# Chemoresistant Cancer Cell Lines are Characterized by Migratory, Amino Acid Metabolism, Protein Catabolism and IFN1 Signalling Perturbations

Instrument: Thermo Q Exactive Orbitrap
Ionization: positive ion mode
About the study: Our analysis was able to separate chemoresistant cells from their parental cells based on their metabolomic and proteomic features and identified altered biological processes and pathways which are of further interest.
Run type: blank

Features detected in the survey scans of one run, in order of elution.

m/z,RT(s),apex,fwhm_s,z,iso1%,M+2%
260.9256,422,7.0e5,10,-,-,-
146.9641,423,1.0e6,9,-,-,-
462.3498,423,6.9e5,15,-,-,-
171.9929,423,6.8e5,14,-,-,-
589.6454,423,6.5e5,30,-,-,-
303.9683,423,4.5e5,7,-,-,-
130.0862,424,3.4e5,7,-,-,-
129.9578,425,3.6e5,14,-,-,-
235.8883,426,7.5e5,8,-,-,-
113.0709,426,5.0e5,18,-,-,-
372.2497,426,4.2e5,6,-,-,-
103.9606,426,3.8e5,7,-,-,-
212.0846,427,6.9e5,12,-,-,-
146.9571,427,6.8e5,8,-,-,-
388.2536,427,6.4e5,22,-,-,-
277.2294,427,5.9e5,16,-,-,-
144.1037,427,4.8e5,10,-,-,-
193.0948,428,6.9e5,5,-,-,-
235.9524,428,5.2e5,6,-,-,-
146.9737,428,6.3e5,5,-,-,-
235.9376,430,9.1e5,7,-,-,-
240.7937,430,5.2e5,4,-,-,-
103.9505,430,4.2e5,7,-,-,-
351.7516,431,7.1e5,32,-,-,-
508.7065,432,6.2e5,21,-,-,-
217.1070,433,5.6e5,15,-,-,-
241.1547,433,4.5e5,5,-,-,-
413.2885,434,8.7e5,54,-,-,-
616.4283,434,7.0e5,25,-,-,-
421.0550,434,6.3e5,14,-,-,-
146.9611,435,1.2e6,17,-,-,-
383.2175,435,1.1e6,77,-,-,-
472.3767,435,9.9e5,23,-,-,-
724.5689,435,6.8e5,48,-,-,-
420.7457,435,4.5e5,7,-,-,-
424.7417,436,1.1e6,16,-,-,-
418.7769,436,7.0e5,13,-,-,-
372.2495,436,6.4e5,5,-,-,-
233.8757,436,5.4e5,17,-,-,-
233.9600,436,4.5e5,7,-,-,-
